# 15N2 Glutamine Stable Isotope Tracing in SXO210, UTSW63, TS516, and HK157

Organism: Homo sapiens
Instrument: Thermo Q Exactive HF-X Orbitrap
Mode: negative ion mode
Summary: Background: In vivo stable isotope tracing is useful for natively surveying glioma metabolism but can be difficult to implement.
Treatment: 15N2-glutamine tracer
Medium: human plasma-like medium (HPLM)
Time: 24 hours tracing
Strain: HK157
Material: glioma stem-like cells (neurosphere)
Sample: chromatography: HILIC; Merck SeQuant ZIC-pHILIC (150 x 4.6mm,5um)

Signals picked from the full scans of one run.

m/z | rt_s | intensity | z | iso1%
168.949 | 304 | 2.1e5 | - | -
384.834 | 304 | 1.2e5 | - | -
342.883 | 304 | 8.1e4 | - | -
164.978 | 304 | 6.8e4 | - | -
191.083 | 304 | 4.2e4 | - | -
168.977 | 305 | 4.3e4 | - | -
110.036 | 306 | 5.1e5 | - | -
115.040 | 306 | 3.5e5 | - | -
270.102 | 306 | 3.2e5 | - | -
168.994 | 306 | 9.9e4 | - | -
318.864 | 306 | 9.3e4 | - | -
137.996 | 306 | 5.7e4 | - | -
142.996 | 306 | 3.9e4 | - | -
141.049 | 309 | 1.2e5 | - | -
248.058 | 309 | 7.9e4 | - | -
136.045 | 309 | 5.6e4 | - | -
239.060 | 309 | 3.9e4 | - | -
286.917 | 310 | 1.9e5 | - | -
358.857 | 310 | 5.6e4 | - | -
174.008 | 310 | 5.3e4 | - | -
392.881 | 310 | 4.0e4 | - | -
222.885 | 310 | 3.9e4 | - | -
87.009 | 311 | 7.7e5 | - | -
238.911 | 311 | 6.8e4 | - | -
310.935 | 311 | 3.7e4 | - | -
87.045 | 312 | 8.1e5 | - | -
326.909 | 312 | 8.3e4 | - | -
112.040 | 312 | 5.6e4 | - | -
73.018 | 313 | 4.5e4 | - | -
101.042 | 313 | 4.5e4 | - | -
172.098 | 313 | 4.4e4 | - | -
119.011 | 313 | 4.3e4 | - | -
390.894 | 313 | 3.7e4 | - | -
168.986 | 314 | 1.2e5 | - | -
224.847 | 314 | 6.9e4 | - | -
158.970 | 314 | 5.9e4 | - | -
169.012 | 314 | 5.6e4 | - | -
190.994 | 314 | 4.3e4 | - | -
206.968 | 314 | 3.5e4 | - | -
132.946 | 316 | 4.3e4 | - | -
